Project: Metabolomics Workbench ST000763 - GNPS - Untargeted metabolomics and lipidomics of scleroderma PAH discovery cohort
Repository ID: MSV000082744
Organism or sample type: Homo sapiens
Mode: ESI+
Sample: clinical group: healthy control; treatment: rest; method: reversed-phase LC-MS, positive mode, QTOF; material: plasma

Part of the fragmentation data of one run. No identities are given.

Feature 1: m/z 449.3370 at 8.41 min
449.336 10000, 59.063 5728

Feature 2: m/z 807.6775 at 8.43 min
807.683 10000, 747.602 1779, 184.074 405, 430.337 308, 747.482 254, 790.671 235, 59.062 226, 590.477 192, 748.578 190, 624.487 186, 431.336 180, 748.531 178, 494.437 165, 745.557 152, 102.127 150, 536.449 147, 510.424 147, 624.599 139

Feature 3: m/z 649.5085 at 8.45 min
631.621 10000, 264.269 2495, 265.272 1948, 613.609 1196, 282.280 374

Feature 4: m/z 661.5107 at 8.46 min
661.517 10000, 430.377 655, 445.364 215, 429.377 181, 601.457 142, 446.374 123, 184.072 118, 369.348 112

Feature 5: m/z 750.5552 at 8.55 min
750.555 10000, 88.113 1071, 102.129 347, 645.635 276, 282.279 123, 663.647 120, 630.604 107, 706.594 106, 439.366 104, 519.439 97, 631.615 95, 89.119 86, 648.637 84, 632.610 71, 627.618 71, 609.502 70, 369.348 54, 651.651 54

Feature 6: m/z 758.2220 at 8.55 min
758.216 10000, 281.051 1328, 503.109 1154, 184.072 1049, 341.019 1035, 429.089 840, 355.070 609, 415.037 608, 221.082 258, 207.031 214, 147.064 179, 266.999 158, 295.104 92, 125.001 66, 445.117 65, 299.069 53

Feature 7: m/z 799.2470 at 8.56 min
799.252 10000, 392.292 6187, 391.287 2299, 184.071 2140, 59.063 1635, 279.160 364

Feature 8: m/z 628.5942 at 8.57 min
628.598 10000, 593.546 3191, 341.306 1301, 327.290 1097, 411.350 568, 467.402 418, 383.318 377, 355.325 325, 610.630 323, 313.274 276, 439.378 274, 610.650 264, 611.542 176, 606.617 146, 357.256 112

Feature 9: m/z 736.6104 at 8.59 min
701.575 10000, 88.114 5501, 431.274 4384, 178.999 2367, 619.638 1957, 631.630 1844, 683.563 1656, 619.608 1566, 649.633 1481, 637.639 1468, 89.118 1427, 683.597 1280, 369.352 1175, 262.262 1090, 719.553 984, 264.270 944, 447.287 906, 631.600 846

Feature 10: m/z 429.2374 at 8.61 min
429.238 10000, 165.091 5116, 411.350 1330, 163.112 1256, 149.098 1201, 205.121 1073, 88.112 892, 177.088 864, 219.139 555, 383.332 550, 88.116 528, 275.199 311, 119.084 307, 261.188 303, 191.112 259, 84.083 258, 175.112 248, 103.131 190

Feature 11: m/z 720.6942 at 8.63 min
720.697 10000, 579.533 2673, 369.352 2057, 619.617 1705, 59.063 729, 703.562 679, 605.549 635, 317.212 423, 685.563 274, 601.617 257, 335.229 242, 703.680 241, 184.075 209, 88.114 202, 313.142 185, 703.593 176, 660.617 171, 644.624 164

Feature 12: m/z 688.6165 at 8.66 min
688.612 10000, 503.309 352, 671.583 351, 670.632 196, 369.349 191, 516.409 145, 670.674 144, 670.589 124, 637.373 121, 320.245 100, 278.282 98, 89.064 81, 459.268 68, 415.253 65, 686.408 63, 133.087 60, 319.220 57, 465.403 52

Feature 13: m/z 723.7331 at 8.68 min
723.734 10000, 88.114 3628, 618.619 2058, 370.355 1119, 369.351 851, 636.629 782, 264.269 247, 688.573 146, 600.611 145, 250.254 109

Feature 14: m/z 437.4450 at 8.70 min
392.286 10000, 149.022 4958, 88.113 4509, 437.448 3426, 167.036 1165, 150.030 896, 279.160 821, 280.170 686, 391.272 648, 150.020 602, 168.040 531, 102.127 497, 391.296 486, 377.235 477, 354.198 462, 354.225 462, 167.102 424, 294.162 421

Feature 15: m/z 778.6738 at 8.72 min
778.663 10000, 743.620 3450, 473.329 1036, 221.047 673, 725.612 458, 100.113 449, 761.635 383, 461.293 326, 489.319 126, 193.017 117, 491.347 110, 209.012 105

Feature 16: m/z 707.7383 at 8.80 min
707.740 10000, 88.114 3347, 620.635 1293, 524.489 698, 644.638 648, 644.619 611, 662.643 567, 672.666 451, 639.637 440, 434.337 423, 524.461 412, 262.252 399, 672.592 391, 667.249 375, 184.069 334, 690.598 320, 690.618 320, 523.477 319

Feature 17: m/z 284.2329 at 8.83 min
88.114 10000, 284.233 4868, 199.181 1484, 201.161 1187, 199.141 885, 239.140 844, 197.131 767, 143.157 723, 141.100 697, 183.145 692, 242.151 542, 267.179 513, 156.098 435, 197.152 424, 100.041 418, 239.149 386, 163.988 372, 155.079 369

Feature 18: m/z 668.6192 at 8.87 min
633.577 10000, 668.612 8604, 369.336 4917, 339.289 3435, 651.590 984, 264.267 659, 398.344 634, 632.632 457, 395.329 428, 341.308 335, 367.327 335

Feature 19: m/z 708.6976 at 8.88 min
708.691 10000, 575.504 2756, 435.347 2542, 411.347 2334, 59.064 2185, 632.627 770, 409.330 765, 437.361 466, 521.455 420, 491.408 417, 463.378 400, 547.474 292, 603.532 249, 519.441 217, 263.238 185, 465.393 179, 264.267 152, 493.428 142

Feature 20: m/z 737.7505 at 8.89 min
737.747 10000, 88.114 5630, 632.632 3896, 650.644 1626, 264.268 716, 614.624 305

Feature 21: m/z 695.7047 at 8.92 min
580.535 10000, 632.630 3474, 650.642 967, 264.266 836

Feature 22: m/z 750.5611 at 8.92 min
709.377 10000, 750.554 2935

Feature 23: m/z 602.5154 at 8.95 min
602.520 10000, 88.114 4299, 416.265 929, 384.304 298, 525.215 261, 369.370 146

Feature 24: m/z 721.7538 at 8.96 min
721.752 10000, 88.113 3005, 634.647 1293, 370.354 993, 369.353 730, 658.645 406, 686.607 343, 580.532 275, 397.276 266, 616.638 203, 451.215 200, 576.514 177, 704.570 160, 676.657 122, 336.226 97

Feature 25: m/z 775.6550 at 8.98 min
775.650 10000, 715.455 2629, 59.063 546, 445.203 440, 757.557 431, 184.074 381, 658.639 148, 185.074 114, 758.588 112, 732.512 96, 674.678 92

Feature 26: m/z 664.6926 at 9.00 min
646.647 10000, 278.284 3938, 628.637 1777, 296.295 896, 264.269 637, 266.284 540, 616.638 452

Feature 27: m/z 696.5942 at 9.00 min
696.603 10000, 369.353 9189, 581.540 2257, 293.213 1100, 311.222 1033, 397.334 864, 423.349 801, 678.671 513, 563.506 430, 679.562 362, 577.517 333, 437.358 315, 451.376 284

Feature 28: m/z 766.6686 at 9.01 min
766.666 10000, 88.113 1632, 102.129 474, 647.657 137, 184.071 109, 103.131 89, 308.296 87, 577.523 80, 100.112 67, 581.539 63, 563.500 56, 707.530 53

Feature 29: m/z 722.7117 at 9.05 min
722.711 10000, 425.362 3078, 449.362 1696, 575.504 1537, 463.379 1432, 561.487 1144, 59.063 1141, 477.395 1003, 423.346 893, 521.456 815, 607.566 745, 451.378 694, 505.424 666, 535.472 644, 547.471 621, 437.363 531, 589.518 484, 704.690 416

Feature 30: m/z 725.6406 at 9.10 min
725.633 10000, 59.063 1042, 666.485 262, 335.125 152, 370.368 117, 648.686 78, 610.582 60, 627.518 56, 652.643 54, 665.433 52

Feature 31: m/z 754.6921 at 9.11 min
754.686 10000, 88.114 2830, 551.504 1030, 523.475 911, 577.518 274, 495.436 223, 719.605 171, 481.389 166, 467.410 93

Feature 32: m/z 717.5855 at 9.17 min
717.588 10000, 59.064 1400, 60.082 342, 640.641 311, 184.072 225, 699.691 151, 438.358 127, 461.366 100, 640.612 81, 60.065 76, 577.522 69, 573.490 68, 349.236 60, 439.378 60, 437.353 60, 412.365 58

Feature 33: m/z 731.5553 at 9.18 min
731.555 10000, 184.073 730, 74.100 526, 640.639 441, 671.586 344, 369.353 191, 447.383 140, 666.415 86, 370.356 64

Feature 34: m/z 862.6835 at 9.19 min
549.488 10000, 589.483 9740, 563.468 6772, 617.513 5755, 565.483 4750, 575.504 4420, 591.499 4353, 845.723 4296, 603.534 650, 547.472 609, 279.233 476

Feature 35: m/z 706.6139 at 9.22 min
369.352 10000, 367.335 8770, 706.605 7412, 671.577 3772, 688.703 891, 629.540 807, 161.134 759, 688.677 731, 689.614 657, 689.672 563, 641.616 543, 184.071 523, 671.672 510, 243.210 502, 385.355 421, 661.581 368, 293.217 367, 147.116 344

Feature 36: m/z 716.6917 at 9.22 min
716.693 10000, 59.063 2839

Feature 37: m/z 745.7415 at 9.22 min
745.739 10000, 88.113 8232

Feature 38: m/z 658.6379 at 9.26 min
640.627 10000, 658.644 3982, 360.353 1490, 369.352 641

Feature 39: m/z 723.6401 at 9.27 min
723.640 10000, 88.112 1217, 59.063 823, 660.660 586, 663.453 326, 636.675 276, 618.652 243, 688.629 240, 578.517 235, 678.681 217, 636.647 178, 706.648 143, 264.269 139, 608.552 124, 688.601 106, 339.282 105, 580.551 81, 678.653 70

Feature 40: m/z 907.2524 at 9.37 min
907.258 10000, 429.087 972, 430.089 856, 355.070 731, 356.070 436, 221.083 275, 281.050 244, 341.009 153, 341.025 141, 342.024 139, 222.083 116, 282.049 95, 296.103 89, 147.065 75, 890.228 74, 295.106 72, 847.582 72, 207.035 71

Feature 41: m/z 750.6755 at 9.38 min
750.670 10000, 88.114 3435, 453.394 1436, 477.394 979, 491.410 933, 575.503 798, 561.487 753, 451.378 421, 505.426 333, 563.505 251, 533.459 246, 479.410 233, 549.487 233, 465.394 218, 547.471 187, 748.275 171, 519.444 165, 535.470 164

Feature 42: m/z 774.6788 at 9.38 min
88.113 10000, 184.074 5166, 756.551 4241, 535.474 3369, 518.494 2759, 517.411 2757, 756.713 2727, 573.482 2375, 507.444 2234, 479.417 2051, 757.638 1972, 453.388 1760, 521.453 1635, 591.524 1607, 492.473 1589, 490.468 1586, 772.206 1378, 501.420 1234

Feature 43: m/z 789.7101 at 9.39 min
494.430 10000, 772.654 6916, 493.425 6365, 572.474 4416, 574.493 3932, 600.506 3318, 518.429 3246, 492.412 3203, 516.410 2928, 544.445 2868, 490.395 2684, 546.461 1948, 491.410 1933, 602.523 1877, 489.396 1687, 571.475 1675, 517.426 1557, 573.490 1450

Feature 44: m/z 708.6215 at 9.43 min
708.628 10000, 369.353 3772, 88.113 857, 295.230 704, 673.657 674, 593.520 604, 691.454 435, 690.724 435, 370.362 432, 593.566 403, 663.560 365, 663.466 365, 673.599 276, 277.220 275, 367.331 272, 257.223 265, 673.574 245, 161.130 240

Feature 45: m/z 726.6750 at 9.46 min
726.668 10000, 481.427 1284, 88.114 1075, 509.457 907, 467.407 717, 453.391 387, 523.471 318, 537.489 271, 495.441 207, 439.380 131, 441.414 117, 667.489 113

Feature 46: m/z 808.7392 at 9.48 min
808.735 10000, 88.114 3950, 577.518 1902, 549.488 640, 521.456 256, 523.473 209, 791.667 135, 495.441 123

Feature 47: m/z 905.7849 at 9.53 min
905.790 10000, 845.617 1448, 820.646 390, 59.063 253, 846.612 171, 895.739 92, 606.517 84, 88.114 84, 846.658 61, 771.647 60, 631.521 56, 589.520 53, 608.546 52

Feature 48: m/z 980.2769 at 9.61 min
980.279 10000, 963.726 3289, 429.089 1119, 503.109 885, 355.071 715, 281.051 677, 341.017 370, 221.085 298, 655.493 285, 291.231 196, 415.039 178, 963.248 137, 295.102 133, 207.030 108

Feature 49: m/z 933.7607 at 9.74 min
848.682 10000, 873.690 1652, 59.062 623, 875.698 619, 772.656 609, 639.508 504, 771.635 470, 875.740 341

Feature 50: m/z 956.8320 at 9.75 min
956.825 10000, 874.693 1901, 88.112 716, 871.675 616, 898.717 167, 794.798 122, 898.685 111, 873.694 105, 772.665 75, 771.669 70, 822.650 69

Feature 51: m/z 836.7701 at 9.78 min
836.766 10000, 88.113 5151, 577.518 1514, 549.489 548, 523.471 337, 551.505 228, 575.503 167

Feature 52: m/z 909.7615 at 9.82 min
909.763 10000, 824.682 1677, 59.063 541, 849.626 159, 797.668 90, 873.643 89, 892.711 74, 865.670 73, 850.609 67, 604.536 61, 874.719 52

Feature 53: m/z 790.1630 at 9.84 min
495.443 10000, 605.550 5898, 545.466 5244, 551.504 4773, 517.413 4087, 575.478 3591, 573.492 2152, 551.519 2111, 492.502 1995, 184.073 1829, 187.142 1639, 517.441 1362, 493.428 1331, 605.570 737, 551.495 703

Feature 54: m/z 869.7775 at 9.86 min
548.476 10000, 852.717 8902, 576.508 7080, 547.473 6476, 596.477 4913, 572.477 4833, 575.505 3726, 624.508 3219, 574.493 2928, 571.473 2532, 595.473 2303, 550.491 1581, 573.489 1575, 598.492 1230, 623.504 1228, 834.704 1037, 549.488 892, 337.275 879

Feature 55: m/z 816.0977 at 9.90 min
184.073 10000, 577.516 3526, 799.689 2526, 547.479 1493, 601.527 1252, 573.499 1070, 798.787 721, 545.453 596, 205.167 548, 186.084 348

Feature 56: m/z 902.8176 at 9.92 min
902.810 10000, 102.129 2822, 74.099 137, 88.114 131, 885.709 128, 601.518 125, 884.836 90

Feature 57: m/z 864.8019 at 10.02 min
864.797 10000, 88.114 5459, 577.519 1279, 605.552 167, 862.029 165

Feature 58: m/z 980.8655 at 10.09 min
980.859 10000, 102.129 2134, 963.727 1091, 655.486 149, 945.797 143, 291.232 104, 927.809 85, 652.601 84, 88.114 65

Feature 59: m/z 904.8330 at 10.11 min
904.827 10000, 102.128 4814, 74.098 153

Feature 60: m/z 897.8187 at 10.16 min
576.507 10000, 880.746 6202, 578.522 5927, 575.503 5906, 624.507 5330, 577.519 3468, 550.490 3075, 600.506 2590, 623.504 2105, 549.487 1988, 598.491 1845, 599.503 1280, 313.274 1170, 597.485 895, 626.521 836, 287.237 769, 314.275 602, 862.737 554

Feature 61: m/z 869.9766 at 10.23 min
88.113 10000, 89.115 2557, 852.696 972, 572.574 797, 803.692 674, 782.578 665, 575.495 570, 851.760 535, 581.534 459, 552.502 447, 867.114 420, 852.658 417, 598.485 349, 553.524 335

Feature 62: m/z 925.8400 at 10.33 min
604.537 10000, 626.521 8468, 908.776 7926, 603.533 5331, 652.537 4863, 578.520 3886, 625.518 3873, 577.518 2482, 651.532 1973, 339.290 1207, 628.538 1048, 576.506 951, 313.253 934, 602.521 764, 287.237 749, 890.760 681, 340.293 670, 575.502 592

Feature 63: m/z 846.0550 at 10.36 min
549.488 10000, 589.612 5525, 573.484 5445, 828.678 4911, 828.808 4911, 266.272 3711

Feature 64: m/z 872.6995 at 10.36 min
575.501 10000, 599.500 9729, 573.487 4065, 577.518 3821, 855.741 3541, 551.500 1976, 601.513 1590, 313.271 465, 571.477 362, 261.223 322, 263.236 319

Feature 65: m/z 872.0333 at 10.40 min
853.869 10000, 574.494 8202, 573.491 8191, 575.501 7525, 572.568 6821, 550.500 5352, 598.507 4185, 597.478 4183, 576.483 4107, 576.519 2738

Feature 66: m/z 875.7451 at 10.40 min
602.520 10000, 576.504 8652, 578.519 8413, 601.517 6968, 575.501 6548, 577.516 6504, 858.761 4324, 604.535 1610, 574.491 870, 840.751 809, 603.535 715, 263.237 692, 580.537 555, 552.506 491, 872.992 461, 573.487 460, 313.274 444, 339.290 376

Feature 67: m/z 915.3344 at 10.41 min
915.332 10000, 611.879 5347, 610.873 4976, 612.886 3313, 613.891 1364, 609.867 575, 614.894 189

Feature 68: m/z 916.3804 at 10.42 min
611.879 10000, 612.885 9143, 613.891 4023, 610.872 1190, 614.895 517

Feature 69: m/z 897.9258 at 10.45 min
600.611 10000, 576.508 7795, 880.842 6039, 880.749 5490, 598.579 5298, 623.494 4376, 810.576 4346, 600.502 3860, 88.114 3541, 810.603 3472, 601.513 3011, 602.522 2915, 598.600 2904, 599.500 2827, 575.508 2810, 598.487 2766, 288.239 1728, 624.495 1695

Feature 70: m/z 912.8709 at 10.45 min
591.535 10000, 894.863 6200, 625.517 2688, 895.774 2452, 613.520 2017, 565.517 1110, 287.238 980, 614.624 920, 264.268 777, 630.617 640, 639.533 605, 269.227 558, 627.535 554, 599.503 502, 203.180 485, 327.290 450, 339.289 447, 611.507 382

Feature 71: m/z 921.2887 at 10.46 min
921.298 10000, 616.894 1674, 615.901 1276, 88.112 1087, 577.519 719, 614.900 620, 102.130 592, 902.881 443, 591.533 311, 611.877 195, 599.510 192, 578.512 189

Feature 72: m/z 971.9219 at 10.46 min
88.113 10000, 89.117 1002, 968.771 404, 906.633 319, 870.776 315

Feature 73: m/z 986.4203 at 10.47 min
986.426 10000, 102.130 4087, 88.114 1966, 116.145 1304, 103.131 986, 603.543 469, 920.802 290, 103.089 242, 103.122 146

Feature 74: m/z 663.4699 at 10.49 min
607.397 10000, 576.415 4661, 495.259 4618, 551.323 4364, 439.209 2726, 369.357 1945, 562.386 1715, 551.344 1479, 327.067 1307, 576.440 1215, 102.130 1169, 88.114 814, 383.145 566, 369.339 556
